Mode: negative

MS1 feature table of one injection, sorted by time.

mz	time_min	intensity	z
187.883	7.36	1.9e1	-
243.850	7.36	1.9e1	-
412.740	7.36	1.2e1	-
202.888	7.38	3.0e1	-
258.811	7.38	1.9e1	-
363.708	7.40	2.8e1	-
174.856	7.40	1.9e1	-
176.846	7.40	1.3e1	-
218.820	7.41	1.8e1	-
188.876	7.41	1.7e1	-
238.856	7.43	2.6e1	-
200.888	7.45	2.4e1	-
296.785	7.45	2.2e1	-
166.883	7.45	1.8e1	-
506.594	7.45	1.5e1	-
345.858	7.45	6.1e0	-
144.892	7.47	3.1e1	-
361.699	7.47	1.9e1	-
216.821	7.47	1.6e1	-
102.960	7.47	1.5e1	-
244.850	7.48	2.8e1	-
340.843	7.48	2.5e1	-
260.814	7.48	2.1e1	-
390.790	7.48	1.9e1	-
100.932	7.48	1.5e1	-
300.780	7.50	3.4e1	-
220.824	7.50	2.9e1	-
142.891	7.50	2.8e1	-
148.894	7.50	2.4e1	-
344.849	7.50	2.3e1	-
359.704	7.50	1.4e1	-
342.781	7.50	1.3e1	-
190.881	7.52	2.9e1	-
316.762	7.52	1.7e1	-
174.853	7.52	1.1e1	-
117.923	7.52	8.1e0	-
102.930	7.53	2.7e1	-
186.882	7.53	1.3e1	-
530.659	7.53	1.3e1	-
594.649	7.53	9.1e0	-
320.742	7.55	2.8e1	-
246.931	7.55	2.0e1	-
401.794	7.55	2.0e1	-
204.879	7.55	1.6e1	-
245.845	7.55	1.3e1	-
391.776	7.55	1.1e1	-
554.600	7.55	1.0e1	-
298.780	7.57	3.0e1	-
322.744	7.57	2.3e1	-
735.313	7.57	1.5e1	-
190.883	7.58	2.8e1	-
260.824	7.58	2.5e1	-
104.924	7.58	1.3e1	-
218.821	7.60	2.4e1	-
689.305	7.60	1.8e1	-
187.883	7.60	1.2e1	-
220.820	7.62	3.0e1	-
174.858	7.62	2.2e1	-
496.704	7.62	1.5e1	-
214.823	7.62	1.3e1	-
248.853	7.62	1.3e1	-
342.840	7.64	2.0e1	-
186.878	7.64	1.2e1	-
449.659	7.65	1.6e1	-
597.559	7.65	1.3e1	-
457.779	7.65	1.2e1	-
301.776	7.67	2.5e1	-
408.706	7.67	1.1e1	-
123.965	7.67	8.8e0	-
357.703	7.67	8.1e0	-
542.720	7.69	1.3e1	-
180.935	7.69	1.3e1	-
299.777	7.70	2.5e1	-
262.813	7.70	2.0e1	-
237.865	7.70	9.1e0	-
117.921	7.70	8.1e0	-
651.648	7.70	8.1e0	-
238.858	7.72	2.5e1	-
496.713	7.72	1.9e1	-
412.746	7.72	1.1e1	-
362.705	7.74	3.4e1	-
303.776	7.74	3.1e1	-
243.845	7.74	2.2e1	-
187.879	7.74	2.1e1	-
316.751	7.75	1.5e1	-
163.881	7.77	1.9e1	-
104.927	7.77	1.6e1	-
100.926	7.77	1.6e1	-
446.688	7.77	1.3e1	-
250.937	7.79	2.0e1	-
148.898	7.81	2.5e1	-
137.002	7.81	2.5e1	-
174.856	7.81	2.0e1	-
490.771	7.81	1.3e1	-
299.780	7.82	2.2e1	-
319.742	7.82	1.7e1	-
180.863	7.82	1.4e1	-
437.655	7.82	1.2e1	-
236.854	7.84	1.8e1	-
317.752	7.84	1.8e1	-
219.812	7.84	1.2e1	-
247.930	7.84	1.1e1	-
420.791	7.84	8.1e0	-
246.849	7.86	2.6e1	-
296.785	7.86	2.0e1	-
218.817	7.86	1.9e1	-
608.603	7.86	1.0e1	-
244.853	7.87	3.2e1	-
237.861	7.87	1.7e1	-
378.695	7.87	1.3e1	-
647.617	7.87	1.3e1	-
117.922	7.87	1.0e1	-
375.701	7.89	1.7e1	-
217.820	7.89	1.5e1	-
244.846	7.91	3.3e1	-
496.709	7.91	2.2e1	-
148.893	7.91	2.2e1	-
446.695	7.91	1.9e1	-
214.823	7.91	1.8e1	-
437.667	7.91	1.5e1	-
192.880	7.91	1.1e1	-
300.861	7.91	1.1e1	-
418.771	7.92	2.5e1	-
204.883	7.92	1.5e1	-
188.878	7.94	2.3e1	-
104.922	7.94	1.4e1	-
646.605	7.94	1.0e1	-
301.770	7.96	2.7e1	-
220.824	7.96	2.7e1	-
166.888	7.96	1.6e1	-
295.791	7.96	1.5e1	-
310.774	7.98	3.3e1	-
246.923	7.98	1.7e1	-
319.740	7.98	1.7e1	-
261.812	7.99	1.4e1	-
475.095	7.99	1.3e1	-
408.732	7.99	1.1e1	-
348.815	8.03	1.5e1	-
407.710	8.03	1.1e1	-
180.935	8.03	1.1e1	-
340.845	8.04	2.6e1	-
440.670	8.04	1.4e1	-
399.704	8.04	6.1e0	-
200.885	8.06	2.9e1	-
318.746	8.06	2.4e1	-
364.711	8.06	2.0e1	-
143.894	8.08	2.6e1	-
142.894	8.08	1.5e1	-
202.886	8.09	3.2e1	-
174.892	8.09	1.6e1	-
237.862	8.09	1.6e1	-
360.712	8.11	2.2e1	-
588.603	8.11	1.4e1	-
573.277	8.11	1.3e1	-
123.965	8.11	8.1e0	-
190.879	8.13	2.4e1	-
848.461	8.13	1.0e1	-
681.567	8.13	9.1e0	-
218.824	8.15	2.1e1	-
184.883	8.15	1.9e1	-
178.839	8.15	1.3e1	-
452.639	8.15	1.2e1	-
525.651	8.15	1.0e1	-
429.786	8.16	3.1e1	-
362.711	8.16	2.5e1	-
148.900	8.16	2.2e1	-
243.844	8.16	2.0e1	-
176.851	8.16	1.8e1	-
527.671	8.18	2.2e1	-
299.782	8.20	2.3e1	-
430.786	8.21	1.7e1	-
321.738	8.21	1.4e1	-
259.814	8.23	2.5e1	-
529.695	8.23	2.0e1	-
233.813	8.23	1.0e1	-
142.888	8.25	2.4e1	-
359.704	8.25	2.0e1	-
322.738	8.25	2.0e1	-
246.928	8.25	1.7e1	-
174.891	8.26	1.8e1	-
443.665	8.26	1.2e1	-
528.663	8.26	1.1e1	-
244.845	8.28	3.0e1	-
342.837	8.28	2.8e1	-
418.774	8.28	1.7e1	-
405.709	8.28	1.4e1	-
475.655	8.28	1.1e1	-
137.004	8.30	1.7e1	-
475.789	8.32	1.2e1	-
145.891	8.33	2.4e1	-
163.891	8.33	1.8e1	-
488.653	8.33	1.2e1	-
180.856	8.33	1.2e1	-
136.891	8.33	7.1e0	-
148.898	8.35	2.5e1	-
300.863	8.35	1.2e1	-
100.929	8.37	1.9e1	-
242.853	8.38	3.0e1	-
340.850	8.40	2.5e1	-
174.892	8.40	1.7e1	-
202.887	8.42	3.5e1	-
190.881	8.42	2.5e1	-
262.808	8.42	2.5e1	-
239.857	8.42	1.5e1	-
229.808	8.42	1.1e1	-
224.817	8.42	9.5e0	-
136.891	8.42	7.1e0	-
298.780	8.45	2.9e1	-
429.780	8.45	2.2e1	-
319.743	8.45	1.8e1	-
222.824	8.45	1.4e1	-
248.928	8.47	2.2e1	-
166.882	8.47	2.1e1	-
140.894	8.49	3.0e1	-
256.817	8.49	2.2e1	-
217.818	8.49	1.5e1	-
416.745	8.49	1.3e1	-
299.777	8.50	2.0e1	-
236.862	8.50	1.6e1	-
566.682	8.50	1.4e1	-
142.893	8.52	2.0e1	-
204.880	8.52	1.7e1	-
101.963	8.54	2.2e1	-
176.856	8.54	1.2e1	-
402.698	8.54	1.2e1	-
301.779	8.55	2.5e1	-
250.936	8.55	2.0e1	-
260.808	8.55	2.0e1	-
367.744	8.55	1.3e1	-
406.754	8.55	8.1e0	-
298.786	8.57	3.2e1	-
102.933	8.57	3.0e1	-
368.729	8.57	1.4e1	-
448.744	8.57	1.4e1	-
443.685	8.57	1.2e1	-
616.613	8.57	9.1e0	-
525.679	8.60	1.2e1	-
531.703	8.62	2.3e1	-
344.851	8.62	1.8e1	-
270.853	8.64	3.1e1	-
340.850	8.64	3.0e1	-
364.714	8.64	2.7e1	-
301.773	8.64	2.6e1	-
166.883	8.64	2.2e1	-
117.923	8.64	1.2e1	-
118.923	8.64	8.6e0	-
143.892	8.66	3.3e1	-
163.888	8.66	1.8e1	-
492.752	8.66	1.6e1	-
214.821	8.66	1.4e1	-
218.822	8.67	2.4e1	-
446.683	8.67	2.3e1	-
264.803	8.67	1.4e1	-
566.702	8.67	1.3e1	-
260.812	8.69	2.2e1	-
187.878	8.69	1.4e1	-
741.428	8.71	1.5e1	-
236.855	8.71	1.3e1	-
340.838	8.72	2.1e1	-
192.881	8.72	1.1e1	-
300.781	8.74	3.3e1	-
142.891	8.74	2.2e1	-
174.852	8.74	1.8e1	-
475.782	8.74	1.1e1	-
342.841	8.76	2.2e1	-
189.879	8.76	1.3e1	-
137.004	8.77	2.2e1	-
117.919	8.77	1.5e1	-
319.745	8.77	9.1e0	-
143.891	8.79	3.3e1	-
145.891	8.79	2.4e1	-
217.824	8.79	1.2e1	-
148.894	8.81	2.7e1	-
244.846	8.81	2.5e1	-
262.810	8.81	2.0e1	-
224.820	8.81	1.0e1	-
202.883	8.83	3.5e1	-
296.784	8.83	1.9e1	-
316.750	8.83	1.5e1	-
430.775	8.83	1.5e1	-
360.706	8.84	1.7e1	-
420.779	8.84	9.1e0	-
486.705	8.86	9.2e0	-
188.879	8.88	2.1e1	-
264.808	8.88	1.7e1	-
237.864	8.88	1.4e1	-
646.603	8.88	1.1e1	-
104.923	8.88	9.2e0	-
238.863	8.89	1.9e1	-
163.883	8.89	1.8e1	-
140.896	8.91	3.3e1	-
246.849	8.91	3.1e1	-
310.772	8.91	2.5e1	-
246.928	8.91	2.1e1	-
533.699	8.91	1.5e1	-
672.583	8.91	1.3e1	-
190.884	8.93	2.8e1	-
220.819	8.93	1.9e1	-
461.752	8.93	1.3e1	-
451.672	8.93	1.3e1	-
115.915	8.94	3.3e1	-
530.688	8.94	1.4e1	-
303.769	8.96	2.5e1	-
320.746	8.98	2.7e1	-
174.858	8.98	2.4e1	-
322.748	8.98	1.7e1	-
140.892	9.00	2.1e1	-
102.930	9.01	1.8e1	-
174.853	9.01	1.6e1	-
367.722	9.01	1.4e1	-
257.826	9.01	1.4e1	-
774.892	9.01	1.3e1	-
214.822	9.01	1.1e1	-
234.867	9.01	1.0e1	-
244.846	9.05	2.9e1	-
638.990	9.05	2.5e1	-
342.844	9.05	2.3e1	-
137.001	9.05	2.1e1	-
220.825	9.05	2.0e1	-
163.880	9.05	1.9e1	-
640.622	9.05	1.3e1	-
605.616	9.05	1.1e1	-
308.769	9.06	3.4e1	-
184.886	9.06	2.3e1	-
401.791	9.06	1.8e1	-
243.804	9.06	1.2e1	-
784.923	9.08	3.2e1	-
632.971	9.08	2.2e1	-
142.887	9.10	2.8e1	-
637.988	9.10	1.6e1	-
240.857	9.12	3.3e1	-
178.834	9.12	1.8e1	-
496.721	9.12	1.4e1	-
631.962	9.12	1.4e1	-
140.895	9.13	2.5e1	-
418.768	9.13	2.5e1	-
319.741	9.15	1.3e1	-
143.894	9.17	3.2e1	-
218.822	9.17	2.0e1	-
245.846	9.17	1.7e1	-
630.965	9.17	1.4e1	-
214.825	9.17	1.4e1	-
264.807	9.17	1.2e1	-
326.737	9.17	1.2e1	-
242.855	9.18	2.5e1	-
166.884	9.18	1.8e1	-
271.855	9.18	1.1e1	-
176.889	9.18	1.1e1	-
450.647	9.18	9.1e0	-
202.889	9.20	3.3e1	-
148.893	9.20	2.0e1	-
362.714	9.20	1.9e1	-
368.960	9.20	9.1e0	-
246.848	9.22	3.2e1	-
236.096	9.22	2.7e1	-
293.165	9.22	2.2e1	-
188.879	9.22	1.9e1	-
184.885	9.22	1.9e1	-
429.789	9.25	3.1e1	-
123.962	9.25	9.9e0	-
115.917	9.27	3.3e1	-
402.692	9.27	2.1e1	-
136.888	9.27	1.0e1	-
627.601	9.29	1.3e1	-
142.890	9.30	1.9e1	-
436.662	9.30	1.1e1	-
158.930	9.32	1.1e1	-
260.810	9.34	2.2e1	-
344.846	9.35	2.5e1	-
322.740	9.35	2.5e1	-
220.819	9.35	2.4e1	-
216.818	9.35	2.2e1	-
145.892	9.35	2.0e1	-
146.923	9.37	1.8e1	-
166.891	9.37	1.7e1	-
246.929	9.37	1.5e1	-
187.880	9.37	1.5e1	-
303.769	9.39	2.5e1	-
250.935	9.40	2.0e1	-
204.882	9.40	1.6e1	-
192.884	9.40	1.3e1	-
504.731	9.40	6.1e0	-
174.857	9.42	2.6e1	-
318.742	9.42	1.9e1	-
217.821	9.42	1.4e1	-
538.685	9.42	1.4e1	-
102.931	9.44	2.8e1	-
430.791	9.44	1.6e1	-
166.881	9.44	1.4e1	-
316.859	9.44	1.3e1	-
427.790	9.44	1.0e1	-
237.864	9.46	9.2e0	-
202.885	9.47	3.2e1	-
248.924	9.47	1.5e1	-
324.741	9.47	1.2e1	-
100.931	9.49	2.8e1	-
418.782	9.49	2.0e1	-
484.672	9.49	1.1e1	-
316.863	9.51	1.2e1	-
368.966	9.52	2.5e1	-
